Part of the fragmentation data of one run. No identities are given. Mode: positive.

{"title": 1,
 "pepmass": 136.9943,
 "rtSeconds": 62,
 "peaks": [[134.9417, 58], [125.0109, 85], [124.0041, 72], [121.1004, 64], [120.9909, 70], [117.0029, 67], [116.9245, 82], [116.9082, 81], [116.0051, 378], [107.0002, 1000], [106.9453, 76], [105.9822, 82], [98.9877, 88], [97.9942, 825], [91.0551, 61], [91.0038, 61], [90.9852, 67]]}

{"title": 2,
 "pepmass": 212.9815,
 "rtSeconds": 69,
 "peaks": [[195.1223, 77], [192.9378, 92], [184.0284, 75], [183.0308, 98], [176.0076, 348], [166.0249, 73], [147.0013, 102], [146.0063, 975], [144.9841, 100], [142.0207, 96], [137.9993, 112], [137.0721, 110], [137.0018, 1000], [136.9579, 110], [136.8788, 75], [134.9805, 119], [116.0082, 200], [107.0000, 440], [99.9863, 85], [97.9947, 192]]}

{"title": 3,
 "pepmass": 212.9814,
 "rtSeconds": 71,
 "peaks": [[194.9911, 59], [186.9612, 56], [177.1288, 69], [176.0313, 46], [176.0075, 273], [169.1331, 97], [156.9690, 55], [146.0071, 561], [144.0511, 74], [141.0335, 62], [137.9992, 60], [137.0008, 1000], [136.0767, 80], [135.0779, 57], [116.0050, 117], [107.0006, 129], [98.9958, 60], [97.9948, 379], [52.9237, 71]]}

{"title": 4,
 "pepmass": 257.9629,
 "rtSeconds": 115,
 "peaks": [[256.2603, 67], [242.9988, 69], [239.1486, 105], [236.0839, 67], [231.1076, 71], [215.9965, 85], [209.0913, 64], [207.1783, 140], [197.9834, 124], [196.9572, 268], [189.1800, 68], [189.0459, 77], [181.0143, 81], [180.9795, 69], [179.9519, 225], [178.9465, 1000], [152.9679, 64], [151.9652, 69], [136.9532, 64], [135.9582, 68], [134.9576, 285], [133.1051, 76]]}

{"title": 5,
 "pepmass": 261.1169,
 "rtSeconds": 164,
 "peaks": [[259.1125, 195], [251.0595, 87], [220.1040, 192], [219.0988, 1000], [213.0809, 110], [211.0876, 110], [210.1345, 78], [200.0374, 90], [197.9627, 80], [196.0994, 76], [196.0603, 92], [190.0571, 76], [185.1122, 275], [185.0667, 101], [181.0787, 89], [175.0057, 78], [165.0418, 83], [162.9758, 80], [162.0665, 78], [153.0443, 89], [152.0709, 119], [119.0872, 83]]}

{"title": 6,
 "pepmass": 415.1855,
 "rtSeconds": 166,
 "peaks": [[413.2068, 101], [397.1530, 97], [370.0933, 110], [341.1556, 99], [339.0708, 93], [337.1606, 106], [334.9133, 89], [327.1248, 101], [293.0966, 82], [289.2016, 82], [278.1041, 86], [237.1162, 147], [231.0564, 89], [222.1115, 97], [221.1102, 102], [220.1017, 235], [220.0608, 88], [219.0993, 1000], [198.9720, 97], [159.0831, 102], [153.0517, 88], [114.9538, 84]]}

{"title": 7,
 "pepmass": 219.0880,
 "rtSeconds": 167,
 "peaks": [[217.1042, 1000], [203.1145, 265], [201.1113, 275], [198.0720, 286], [196.0468, 270], [189.0981, 312], [188.0455, 296], [180.9620, 296], [178.9461, 719], [176.0420, 280], [176.0103, 317], [173.1520, 296], [172.0465, 286], [158.0406, 339], [155.9907, 270], [150.9783, 275], [146.0983, 312], [145.0569, 296], [140.9945, 392], [134.9548, 614], [98.9938, 254], [90.9943, 376]]}

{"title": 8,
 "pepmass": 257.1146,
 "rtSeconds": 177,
 "peaks": [[255.1718, 215], [243.1066, 344], [242.1054, 1000], [241.0947, 267], [240.1002, 323], [230.1178, 260], [229.1329, 948], [229.0961, 658], [228.0910, 592], [214.1152, 227], [213.1004, 271], [212.1063, 358], [201.1411, 263], [187.0863, 183], [186.1142, 177], [179.9636, 235], [178.9443, 387], [169.0875, 215], [165.0702, 173], [137.0022, 177], [109.1025, 238], [107.0851, 229]]}

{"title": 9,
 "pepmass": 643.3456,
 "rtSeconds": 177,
 "peaks": [[626.3713, 343], [625.3770, 367], [601.7536, 314], [526.3090, 512], [497.1427, 294], [369.2473, 322], [367.1736, 322], [330.1832, 286], [314.2125, 492], [296.1951, 435], [287.2124, 274], [258.1079, 464], [254.1838, 468], [236.9838, 306], [231.1155, 1000], [205.0847, 278], [201.1242, 476], [197.1301, 343], [173.1312, 447], [169.1371, 387], [155.1155, 488], [141.1398, 314]]}

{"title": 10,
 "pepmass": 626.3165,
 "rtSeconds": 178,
 "peaks": [[624.2594, 637], [624.2103, 1000], [611.3804, 608], [582.3248, 863], [547.0737, 529], [546.2407, 480], [532.9820, 657], [525.3080, 990], [503.1961, 520], [491.2454, 510], [469.0282, 490], [361.1618, 706], [355.1888, 490], [348.1680, 500], [320.1895, 490], [279.1205, 480], [261.1231, 500], [258.1088, 500], [255.0580, 480], [215.1434, 490], [172.0824, 539], [136.9720, 510]]}

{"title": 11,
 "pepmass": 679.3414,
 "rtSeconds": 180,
 "peaks": [[677.2222, 142], [635.7608, 130], [622.3123, 128], [597.3420, 396], [596.3375, 893], [581.3146, 424], [580.3094, 1000], [579.3260, 128], [562.3027, 540], [535.3140, 209], [505.2474, 244], [499.2752, 147], [497.2709, 915], [479.2651, 270], [451.2679, 502], [397.2202, 137], [329.1616, 137], [193.1065, 130], [187.1545, 126], [168.1912, 126], [133.1038, 152], [125.0989, 142]]}

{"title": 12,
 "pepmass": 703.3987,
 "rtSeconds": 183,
 "peaks": [[559.3259, 397], [558.3295, 606], [546.6593, 227], [540.3141, 333], [490.3160, 326], [489.2971, 354], [476.2923, 468], [475.2921, 1000], [445.2412, 266], [417.1844, 277], [411.2531, 213], [377.2253, 277], [375.1487, 273], [373.1123, 209], [371.1850, 216], [328.2208, 479], [314.1675, 259], [313.1809, 372], [233.1624, 234], [215.1403, 808], [187.1437, 900], [177.0890, 223]]}

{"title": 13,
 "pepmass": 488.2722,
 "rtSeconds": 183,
 "peaks": [[471.3054, 430], [470.2938, 537], [450.2256, 397], [417.1944, 430], [413.2619, 1000], [410.6875, 405], [407.1299, 421], [389.6527, 479], [381.0851, 405], [377.6507, 430], [333.2215, 421], [322.1760, 397], [279.0838, 389], [275.1645, 397], [263.1207, 810], [233.1088, 454], [216.1487, 405], [212.1587, 430], [208.1025, 405], [180.1035, 430], [167.0831, 389], [159.0755, 496]]}

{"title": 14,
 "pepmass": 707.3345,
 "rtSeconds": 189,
 "peaks": [[705.3844, 299], [679.3632, 253], [664.3654, 294], [649.8940, 386], [608.3051, 1000], [603.3561, 294], [525.7974, 237], [466.2651, 304], [403.2179, 258], [400.2086, 263], [376.1941, 253], [352.1938, 315], [330.1443, 253], [322.1511, 237], [314.1817, 253], [311.2114, 273], [311.1447, 237], [307.0858, 278], [225.0903, 247], [179.0969, 330], [158.1080, 237], [120.0883, 299]]}

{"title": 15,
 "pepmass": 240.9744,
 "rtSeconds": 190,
 "peaks": [[239.1196, 126], [239.0935, 77], [223.1300, 63], [223.1004, 55], [201.1706, 54], [201.0578, 64], [197.0398, 56], [193.1426, 58], [191.0765, 55], [181.9851, 54], [180.9853, 319], [179.9690, 58], [168.0159, 58], [164.9673, 141], [163.1095, 64], [162.9746, 1000], [155.0919, 58], [151.1080, 56], [145.0988, 53], [137.0233, 61], [127.0521, 56], [112.0850, 54]]}

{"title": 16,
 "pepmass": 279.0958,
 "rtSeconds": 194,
 "peaks": [[250.1239, 64], [239.1058, 70], [222.0908, 74], [204.1138, 68], [203.1046, 1000], [175.1506, 153], [173.1467, 86], [170.9097, 63], [160.0510, 66], [148.0847, 71], [144.0488, 66], [141.0685, 83], [137.0280, 66], [135.1196, 64], [134.9751, 68], [131.0856, 71], [131.0036, 62], [122.8918, 68], [121.1003, 71], [119.0872, 110], [101.0043, 74], [65.0004, 62]]}

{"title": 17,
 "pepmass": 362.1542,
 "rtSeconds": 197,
 "peaks": [[359.2162, 500], [353.1653, 489], [320.1714, 500], [315.1664, 617], [305.1218, 585], [303.1400, 521], [294.1264, 511], [293.1405, 606], [279.1368, 564], [265.0935, 521], [264.1514, 1000], [247.1673, 543], [247.0672, 511], [217.8078, 723], [204.9563, 585], [186.1483, 511], [181.0919, 532], [176.0576, 543], [171.0916, 489], [166.0453, 659], [144.0915, 511], [139.0808, 521]]}

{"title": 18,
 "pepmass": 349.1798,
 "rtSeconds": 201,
 "peaks": [[347.1837, 1000], [340.3069, 103], [335.6748, 107], [313.1596, 119], [307.1523, 146], [282.1478, 111], [273.1250, 142], [272.1227, 105], [253.1305, 107], [251.1773, 107], [249.1553, 119], [235.2042, 152], [207.1455, 103], [176.9912, 93], [157.1037, 97], [149.0623, 124], [135.1196, 172], [131.0901, 105], [129.0694, 109], [127.1059, 97], [107.0501, 121], [95.0848, 99]]}

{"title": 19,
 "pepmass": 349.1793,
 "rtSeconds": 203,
 "peaks": [[347.1851, 1000], [347.0269, 180], [339.6690, 165], [333.2204, 244], [294.0723, 187], [284.2281, 168], [274.1229, 177], [273.1517, 190], [270.1831, 165], [257.1191, 168], [225.0819, 171], [223.0918, 259], [219.0909, 190], [211.0359, 161], [207.1022, 161], [175.0789, 253], [165.0779, 206], [151.0788, 212], [133.0688, 209], [131.0880, 203], [129.0702, 184], [123.0442, 174]]}

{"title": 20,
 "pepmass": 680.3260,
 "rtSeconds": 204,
 "peaks": [[678.4428, 358], [678.3531, 1000], [552.5672, 351], [526.3278, 345], [525.3129, 852], [523.2859, 804], [503.2461, 351], [480.2674, 318], [457.1617, 378], [412.2194, 351], [367.2202, 392], [357.1719, 304], [343.1439, 318], [306.6680, 345], [299.1346, 574], [266.1126, 311], [237.0946, 304], [211.1024, 318], [187.0786, 365], [163.1071, 439], [151.0959, 426], [137.0630, 311]]}

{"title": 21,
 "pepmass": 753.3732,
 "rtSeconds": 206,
 "peaks": [[751.4257, 890], [750.4382, 460], [749.4301, 510], [735.4835, 460], [733.3423, 470], [729.3489, 470], [709.3888, 590], [691.3647, 660], [624.3780, 1000], [622.6669, 480], [603.4789, 570], [596.4398, 510], [557.0717, 460], [465.2777, 560], [411.2327, 520], [408.1685, 610], [399.9821, 470], [279.1273, 580], [228.0773, 550], [219.1113, 450], [190.0792, 450], [137.0955, 460]]}

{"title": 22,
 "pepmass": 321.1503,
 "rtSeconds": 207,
 "peaks": [[319.2239, 90], [319.1505, 113], [272.1082, 84], [261.1628, 91], [260.1350, 112], [259.1346, 100], [245.1164, 113], [242.9883, 128], [241.9894, 151], [241.1535, 80], [240.9891, 900], [201.1234, 84], [198.9888, 80], [180.9846, 293], [171.1178, 125], [164.9693, 90], [162.9744, 1000], [157.0987, 136], [142.0754, 80], [123.1235, 83], [119.0872, 102], [107.0883, 81]]}

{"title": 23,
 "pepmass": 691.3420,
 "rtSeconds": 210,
 "peaks": [[689.4055, 1000], [678.3997, 809], [678.3559, 841], [593.3013, 825], [592.3131, 873], [550.9028, 730], [478.1891, 794], [472.1632, 905], [441.2850, 746], [438.1467, 730], [414.0993, 778], [408.1649, 984], [375.1339, 698], [347.1833, 937], [330.8431, 714], [316.1996, 809], [261.1685, 746], [261.1009, 873], [230.9689, 794], [211.1531, 857], [207.0792, 778], [207.0563, 714]]}

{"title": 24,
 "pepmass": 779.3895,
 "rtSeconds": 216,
 "peaks": [[777.3834, 1000], [731.2957, 594], [704.3694, 594], [699.0712, 622], [676.5758, 702], [609.0410, 649], [608.3434, 743], [579.2669, 594], [536.3186, 649], [496.2668, 702], [481.2269, 608], [475.2947, 716], [450.9020, 676], [379.1570, 635], [323.1702, 676], [305.1187, 689], [297.1378, 594], [269.1336, 689], [263.1306, 594], [252.1708, 770], [231.1079, 594], [226.9545, 676]]}

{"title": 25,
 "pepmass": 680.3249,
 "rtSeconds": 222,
 "peaks": [[678.3478, 235], [583.3051, 116], [582.2948, 469], [581.2920, 1000], [563.2775, 230], [537.3085, 96], [535.2914, 112], [484.2816, 204], [483.2986, 205], [453.2562, 96], [452.2460, 161], [423.2505, 116], [385.1964, 107], [380.2505, 101], [337.2103, 121], [336.2273, 156], [332.1993, 112], [305.1815, 138], [213.1588, 248], [195.1535, 264], [140.1439, 104], [121.1068, 94]]}

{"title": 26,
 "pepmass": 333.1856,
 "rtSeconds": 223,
 "peaks": [[331.1870, 1000], [315.1974, 338], [313.9066, 198], [289.1428, 435], [256.9612, 216], [255.1681, 255], [246.1556, 511], [231.0473, 191], [219.1023, 212], [217.0890, 201], [215.0733, 230], [213.1679, 284], [209.2267, 234], [197.1346, 201], [179.9636, 248], [178.9445, 360], [176.1150, 212], [167.1038, 191], [161.1379, 205], [155.0896, 183], [149.0960, 410], [147.1175, 248]]}

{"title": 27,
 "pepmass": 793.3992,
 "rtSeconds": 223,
 "peaks": [[765.4182, 772], [739.9642, 824], [726.3148, 719], [653.0232, 789], [648.3265, 965], [633.7101, 789], [627.2338, 702], [622.3239, 877], [621.3382, 1000], [620.3433, 789], [592.3588, 702], [556.7753, 772], [550.1550, 702], [537.2855, 789], [522.5942, 754], [517.3029, 737], [434.2390, 684], [417.2312, 947], [406.2271, 895], [346.8547, 702], [331.1831, 859], [191.0743, 737]]}

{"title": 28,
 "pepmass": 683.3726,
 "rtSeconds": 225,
 "peaks": [[681.3694, 772], [680.3574, 631], [630.3777, 465], [626.0081, 456], [567.3169, 430], [543.3235, 447], [443.2699, 447], [423.2590, 693], [369.7218, 456], [344.2042, 482], [304.9030, 421], [289.1472, 500], [248.1322, 465], [241.1540, 869], [233.1636, 737], [213.1596, 1000], [195.1481, 833], [167.1166, 439], [159.0830, 412], [155.1157, 491], [122.0943, 439], [112.1122, 456]]}

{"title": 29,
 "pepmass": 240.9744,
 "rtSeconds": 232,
 "peaks": [[237.0850, 60], [224.1627, 52], [221.1071, 55], [221.0834, 53], [210.9864, 53], [205.0591, 73], [195.0306, 50], [182.9797, 115], [181.9894, 78], [180.9841, 260], [164.9701, 122], [164.0691, 65], [162.9741, 1000], [160.0308, 55], [148.9627, 53], [138.0689, 52], [133.1029, 60], [125.0322, 66], [123.0484, 50], [112.9906, 50], [91.0512, 50], [65.0004, 53]]}

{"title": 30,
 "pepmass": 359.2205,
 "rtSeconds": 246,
 "peaks": [[357.2543, 423], [357.2062, 1000], [357.1353, 481], [315.0987, 433], [309.0387, 414], [297.1446, 490], [293.2534, 500], [286.9452, 529], [286.8137, 442], [263.1258, 404], [244.1109, 586], [240.0021, 471], [239.1088, 423], [237.0729, 500], [212.9922, 481], [206.9530, 433], [200.0797, 510], [189.0626, 461], [155.0872, 394], [147.1200, 394], [133.0984, 423], [123.1191, 567]]}

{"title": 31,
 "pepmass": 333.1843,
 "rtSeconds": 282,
 "peaks": [[331.2480, 560], [331.1880, 1000], [325.6539, 450], [315.1947, 450], [306.1691, 480], [300.1743, 430], [286.1767, 530], [285.1205, 560], [281.9403, 490], [275.1908, 450], [261.1904, 410], [258.2813, 410], [257.9718, 420], [221.1632, 430], [219.0980, 420], [193.1190, 430], [177.0042, 420], [146.0764, 470], [143.0043, 430], [135.0547, 420], [135.0015, 450], [119.0871, 450]]}

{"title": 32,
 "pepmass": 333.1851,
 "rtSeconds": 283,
 "peaks": [[331.1898, 1000], [313.1422, 620], [303.1301, 645], [291.1992, 582], [260.0502, 671], [257.9806, 886], [257.1411, 557], [255.1694, 658], [247.0833, 658], [246.1269, 633], [235.1280, 557], [218.9080, 645], [218.0020, 734], [215.1494, 620], [185.1317, 620], [173.0917, 569], [169.0985, 696], [160.1820, 557], [148.8195, 582], [142.0849, 620], [136.9790, 772], [119.9597, 671]]}

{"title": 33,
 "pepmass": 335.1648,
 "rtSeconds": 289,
 "peaks": [[333.2022, 1000], [333.1307, 237], [313.2017, 246], [298.1916, 218], [279.9789, 280], [263.1304, 228], [259.9698, 209], [257.9812, 246], [256.1843, 213], [246.1627, 275], [217.1280, 218], [201.1366, 209], [200.8544, 228], [197.9738, 237], [196.0881, 218], [179.9657, 422], [169.1242, 242], [167.1243, 246], [145.1039, 251], [114.0572, 223], [109.1004, 223], [97.0961, 223]]}

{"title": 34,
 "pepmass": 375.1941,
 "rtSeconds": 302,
 "peaks": [[355.1735, 784], [345.1964, 608], [342.2189, 649], [331.1958, 1000], [313.1880, 892], [313.0366, 622], [312.9239, 608], [295.2027, 730], [275.1696, 608], [267.1425, 770], [250.1555, 716], [249.1483, 730], [229.1184, 622], [225.0577, 649], [223.0618, 608], [221.1191, 608], [211.0299, 662], [175.0427, 824], [165.0802, 594], [161.1355, 608], [137.0606, 608], [99.0295, 689]]}

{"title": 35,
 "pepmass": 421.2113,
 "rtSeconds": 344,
 "peaks": [[409.9831, 571], [404.2449, 654], [403.2434, 868], [400.4644, 571], [391.2386, 1000], [363.2155, 595], [354.8965, 547], [342.1605, 583], [341.0753, 583], [337.1380, 654], [335.1926, 547], [309.0672, 535], [301.1794, 583], [287.1581, 571], [283.0919, 535], [267.1364, 547], [214.9104, 607], [197.0876, 523], [151.0766, 702], [147.0406, 583], [146.0504, 738], [120.9647, 535]]}

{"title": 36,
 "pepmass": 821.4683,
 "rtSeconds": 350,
 "peaks": [[818.3970, 661], [817.4416, 695], [804.4680, 661], [785.4517, 746], [772.2219, 746], [763.6954, 661], [760.3881, 746], [753.3962, 644], [648.3980, 712], [615.2838, 746], [599.2615, 695], [497.2758, 695], [491.2849, 644], [430.9191, 796], [418.8790, 729], [401.1487, 746], [321.1837, 729], [288.9103, 780], [240.1808, 644], [154.1270, 1000], [153.8355, 678], [136.9603, 661]]}

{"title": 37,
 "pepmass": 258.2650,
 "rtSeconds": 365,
 "peaks": [[256.3000, 1000], [256.2601, 541], [240.2608, 289], [233.0539, 289], [224.1505, 358], [213.1627, 365], [212.9187, 258], [199.1458, 289], [197.0534, 283], [195.0359, 333], [184.1038, 270], [181.0249, 377], [180.9901, 415], [179.9645, 434], [174.9475, 258], [165.1605, 283], [155.1762, 264], [145.0295, 333], [144.0007, 264], [133.9974, 270], [131.0853, 352], [72.9166, 308]]}

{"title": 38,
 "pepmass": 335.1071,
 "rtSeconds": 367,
 "peaks": [[333.2432, 350], [333.1977, 664], [305.0590, 314], [278.1832, 314], [278.1567, 400], [275.1972, 336], [269.0352, 343], [267.0378, 329], [247.1610, 450], [247.1359, 364], [246.1593, 1000], [245.1688, 450], [223.0732, 336], [219.2110, 357], [208.1770, 336], [206.1318, 307], [205.1223, 429], [202.9893, 314], [165.1289, 321], [161.1001, 314], [158.1154, 350], [121.1000, 393]]}

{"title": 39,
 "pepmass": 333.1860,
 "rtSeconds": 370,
 "peaks": [[331.1857, 38], [287.1585, 22], [278.1489, 92], [263.1628, 39], [248.1677, 36], [247.1617, 130], [246.1601, 1000], [245.1489, 44], [209.1136, 34], [206.1221, 30], [205.1212, 84], [165.0878, 26], [152.0811, 25], [110.0365, 23]]}

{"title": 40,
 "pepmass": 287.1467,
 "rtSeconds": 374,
 "peaks": [[285.2074, 525], [285.1776, 515], [284.3221, 576], [275.1985, 626], [269.1137, 545], [255.1754, 485], [246.3056, 626], [232.9355, 515], [229.1551, 828], [221.1605, 545], [220.9301, 545], [210.8821, 535], [201.1609, 475], [194.0589, 606], [175.1161, 566], [163.1118, 535], [145.1039, 1000], [141.0570, 555], [137.1000, 535], [125.0944, 475], [93.0713, 515], [90.9770, 566]]}

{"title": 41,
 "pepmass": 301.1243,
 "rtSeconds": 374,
 "peaks": [[298.3530, 698], [285.2182, 924], [281.0821, 962], [258.2817, 830], [249.1393, 906], [243.1693, 717], [228.1400, 736], [223.0614, 792], [221.0862, 830], [204.9962, 849], [195.0943, 830], [180.0436, 1000], [175.1451, 754], [161.0948, 736], [146.1077, 754], [143.0852, 830], [135.9535, 906], [125.0921, 943]]}

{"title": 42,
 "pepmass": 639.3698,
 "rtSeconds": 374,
 "peaks": [[579.2516, 86], [553.3159, 67], [440.7365, 67], [343.2167, 59], [336.1596, 58], [334.2075, 138], [333.7665, 59], [333.2040, 1000], [332.1944, 65], [331.1822, 143], [311.1515, 80], [304.1656, 112], [303.1487, 72], [287.1612, 544], [262.1594, 58], [261.1452, 91], [245.1571, 69], [243.1362, 62], [206.1271, 60], [169.0982, 60], [148.1233, 67], [60.0689, 90]]}

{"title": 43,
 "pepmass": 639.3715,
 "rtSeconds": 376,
 "peaks": [[553.2991, 68], [334.2034, 67], [333.2034, 1000], [332.1929, 148], [331.1856, 106], [316.2010, 68], [315.1904, 144], [303.1562, 74], [288.1653, 78], [287.1603, 328], [286.1527, 55], [261.1506, 58], [259.1778, 68], [247.1311, 97], [245.1509, 64], [209.1183, 68], [206.1271, 225], [187.1106, 53], [121.0255, 45], [102.9430, 47], [100.0857, 43], [99.8847, 41]]}

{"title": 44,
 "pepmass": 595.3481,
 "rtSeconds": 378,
 "peaks": [[509.2587, 982], [469.2356, 786], [433.2280, 768], [385.1094, 911], [377.1485, 786], [352.1046, 732], [315.1841, 839], [307.0226, 928], [285.1882, 750], [282.1212, 768], [247.1741, 804], [246.1239, 982], [239.0074, 982], [211.0502, 750], [209.0484, 1000], [201.1650, 750], [195.1030, 839], [181.1163, 839], [173.0630, 750], [169.0985, 732], [160.0863, 804], [139.1139, 875]]}

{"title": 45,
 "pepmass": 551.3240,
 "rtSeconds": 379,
 "peaks": [[549.2172, 1000], [485.1320, 620], [478.1410, 557], [468.2919, 785], [425.2127, 506], [335.2777, 823], [305.8702, 671], [303.1475, 557], [293.2245, 532], [273.1613, 683], [266.0605, 746], [263.1565, 569], [259.1140, 658], [244.0271, 544], [242.2861, 544], [241.1258, 519], [216.1050, 671], [215.0794, 582], [186.0536, 607], [185.1372, 683], [165.0572, 557], [130.9740, 569]]}

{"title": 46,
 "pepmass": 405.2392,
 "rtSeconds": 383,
 "peaks": [[403.2508, 1000], [403.2012, 609], [347.2177, 609], [335.1804, 885], [331.2733, 540], [324.6526, 655], [319.2071, 517], [297.1099, 552], [289.1515, 540], [277.1421, 666], [239.1762, 690], [226.9422, 540], [201.0489, 552], [199.1683, 666], [194.0893, 529], [186.1456, 586], [172.9893, 597], [165.1362, 597], [145.1062, 563], [128.1489, 552], [119.0849, 655], [109.0671, 563]]}

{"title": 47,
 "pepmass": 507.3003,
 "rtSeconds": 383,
 "peaks": [[505.3021, 417], [504.2990, 717], [504.2588, 700], [483.1753, 700], [468.7908, 650], [463.9985, 633], [433.2107, 683], [426.8550, 766], [421.2289, 766], [420.1180, 850], [413.2240, 633], [395.9199, 683], [381.1937, 600], [371.1464, 600], [287.1167, 1000], [270.1431, 917], [233.2211, 966], [217.1299, 850], [186.0886, 683], [183.0711, 950], [159.0829, 783], [156.0725, 783]]}

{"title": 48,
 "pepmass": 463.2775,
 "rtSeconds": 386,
 "peaks": [[461.2849, 1000], [460.2725, 784], [419.2033, 708], [405.1848, 615], [403.3561, 646], [377.1846, 862], [363.1425, 600], [362.2216, 754], [337.1714, 615], [330.1625, 600], [329.1363, 662], [327.9603, 631], [290.1871, 585], [277.1456, 908], [277.0959, 585], [258.9504, 600], [248.1259, 662], [244.9729, 692], [238.2078, 723], [223.0943, 800], [133.0088, 569], [127.0407, 569]]}

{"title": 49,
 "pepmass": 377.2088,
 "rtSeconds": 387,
 "peaks": [[375.2514, 1000], [361.2363, 120], [360.2304, 296], [359.2207, 105], [345.2442, 91], [331.1891, 86], [329.2451, 80], [325.1769, 85], [305.2093, 81], [301.2145, 80], [289.1514, 85], [277.1790, 196], [275.0988, 81], [248.1074, 91], [221.1398, 83], [207.0362, 83], [193.1009, 80], [177.0893, 80], [157.1024, 90], [141.0856, 90], [135.0804, 80], [97.9649, 80]]}

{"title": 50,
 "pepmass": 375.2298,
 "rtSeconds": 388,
 "peaks": [[373.2407, 322], [360.2309, 1000], [357.2355, 322], [344.3205, 307], [337.1789, 379], [337.1021, 364], [333.1782, 314], [333.1492, 307], [331.1869, 307], [317.1698, 421], [315.2028, 336], [311.3837, 350], [307.1035, 314], [295.1650, 564], [291.1136, 336], [275.1053, 350], [243.2131, 329], [221.1190, 307], [193.1287, 357], [187.1464, 336], [151.1936, 357], [115.0627, 343]]}

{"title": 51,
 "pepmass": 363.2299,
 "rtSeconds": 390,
 "peaks": [[361.2336, 1000], [360.2434, 455], [344.1469, 445], [323.1419, 396], [295.1694, 406], [286.3116, 495], [250.0829, 455], [249.1836, 515], [237.0912, 505], [231.1623, 445], [226.9531, 445], [223.0081, 495], [214.1550, 445], [158.9627, 455], [157.0987, 416], [147.9878, 406], [145.0992, 416], [141.0950, 406], [133.1007, 445], [117.0760, 406], [107.0810, 396], [50.0578, 416]]}

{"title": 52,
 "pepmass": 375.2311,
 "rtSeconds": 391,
 "peaks": [[373.2375, 1000], [343.1180, 648], [336.1932, 620], [331.0532, 789], [294.2189, 620], [291.1954, 634], [288.9142, 733], [279.1702, 662], [275.0627, 733], [262.1439, 803], [259.9413, 775], [250.0801, 803], [249.1525, 620], [239.0783, 606], [235.0946, 831], [230.7361, 620], [223.1273, 606], [171.0894, 634], [169.1892, 704], [161.0573, 606], [133.9794, 761], [105.0683, 747]]}

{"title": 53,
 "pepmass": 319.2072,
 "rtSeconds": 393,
 "peaks": [[317.3614, 171], [317.2728, 156], [317.2100, 1000], [317.1702, 167], [301.2205, 156], [277.1658, 152], [275.0395, 152], [260.9208, 152], [258.1251, 179], [255.1727, 171], [251.1302, 213], [242.9278, 183], [242.2706, 179], [220.1879, 194], [203.2054, 217], [198.9413, 152], [187.1547, 144], [177.0999, 152], [162.9724, 175], [153.1208, 183], [134.0830, 183], [133.1077, 156]]}

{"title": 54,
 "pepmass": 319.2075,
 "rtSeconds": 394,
 "peaks": [[317.2080, 1000], [317.1306, 86], [308.0736, 84], [295.6745, 94], [289.1676, 82], [277.1618, 90], [275.2047, 96], [269.7738, 86], [266.1739, 96], [258.9984, 108], [236.8828, 84], [208.1141, 114], [202.1908, 102], [195.1223, 80], [189.1391, 90], [184.9773, 86], [171.1178, 106], [162.9740, 118], [158.0430, 98], [154.0282, 82], [147.0137, 84], [143.0948, 80]]}

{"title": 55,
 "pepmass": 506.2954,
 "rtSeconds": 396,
 "peaks": [[470.3954, 690], [448.0366, 529], [431.8409, 621], [425.0275, 529], [423.3264, 517], [423.1586, 506], [401.4716, 713], [397.1685, 471], [365.0412, 575], [350.1016, 483], [340.6886, 598], [339.1475, 483], [279.1952, 1000], [246.1235, 598], [238.1236, 540], [236.9378, 506], [235.1277, 644], [205.1246, 483], [204.0912, 586], [199.0942, 529], [169.0983, 598], [90.1173, 678]]}

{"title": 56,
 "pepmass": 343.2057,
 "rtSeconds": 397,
 "peaks": [[341.3467, 505], [341.2074, 1000], [326.1608, 527], [284.9293, 452], [284.2880, 430], [281.1921, 430], [277.2148, 409], [263.2307, 419], [262.1630, 548], [261.1457, 409], [250.9177, 409], [248.9701, 473], [231.1260, 419], [208.9073, 419], [181.1644, 570], [169.0984, 634], [163.0764, 505], [159.1172, 505], [145.0992, 473], [135.0595, 452], [134.8699, 494], [134.1105, 462]]}

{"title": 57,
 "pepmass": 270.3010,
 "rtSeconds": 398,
 "peaks": [[263.9290, 875], [252.1828, 857], [247.0930, 714], [242.9218, 714], [238.0609, 821], [237.0456, 946], [231.1748, 964], [219.0909, 768], [215.2022, 768], [202.0130, 821], [197.1937, 732], [197.0680, 803], [187.1709, 714], [167.8356, 732], [145.1139, 911], [143.0499, 714], [141.1307, 750], [139.1094, 857], [136.9746, 1000], [134.0601, 857], [121.0676, 732], [99.0435, 732]]}

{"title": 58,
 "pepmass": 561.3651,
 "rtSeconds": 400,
 "peaks": [[526.2635, 419], [519.1019, 488], [515.1961, 511], [485.1424, 430], [436.1700, 511], [429.2646, 453], [426.1407, 453], [419.2829, 558], [400.8144, 523], [383.2215, 465], [365.3535, 430], [328.9344, 535], [328.8586, 570], [320.2325, 477], [297.1276, 477], [288.9196, 732], [263.0500, 465], [248.7190, 477], [226.9546, 1000], [221.1162, 430], [214.1289, 535], [166.0893, 488]]}

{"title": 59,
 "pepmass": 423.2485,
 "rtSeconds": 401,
 "peaks": [[421.2378, 209], [420.2788, 200], [420.2196, 70], [419.2780, 147], [402.8480, 88], [375.6649, 77], [361.1461, 70], [342.1296, 74], [331.8637, 85], [329.6884, 79], [288.9208, 156], [287.1300, 70], [282.1764, 124], [281.1731, 726], [280.1634, 835], [279.1551, 1000], [269.2506, 74], [243.0574, 72], [237.1489, 74], [235.1300, 70], [193.1215, 79], [110.0329, 118]]}

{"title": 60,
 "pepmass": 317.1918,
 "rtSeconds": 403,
 "peaks": [[315.2264, 597], [315.1945, 1000], [315.1326, 173], [315.0923, 237], [279.1270, 200], [252.1484, 167], [237.8853, 150], [230.1133, 163], [220.1432, 163], [210.1026, 197], [207.0530, 150], [191.1478, 157], [187.1598, 150], [181.0169, 173], [175.1161, 167], [165.1311, 247], [137.0963, 150], [135.0808, 173], [131.0820, 150], [123.1167, 287], [99.9862, 170], [95.0886, 150]]}

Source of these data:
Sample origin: Cyanobacteria
MS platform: maXis
Preparation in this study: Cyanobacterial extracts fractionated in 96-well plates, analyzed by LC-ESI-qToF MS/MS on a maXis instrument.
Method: LC-ESI-qToF MS/MS, maXis
Dataset: Cyanobacteria
Repository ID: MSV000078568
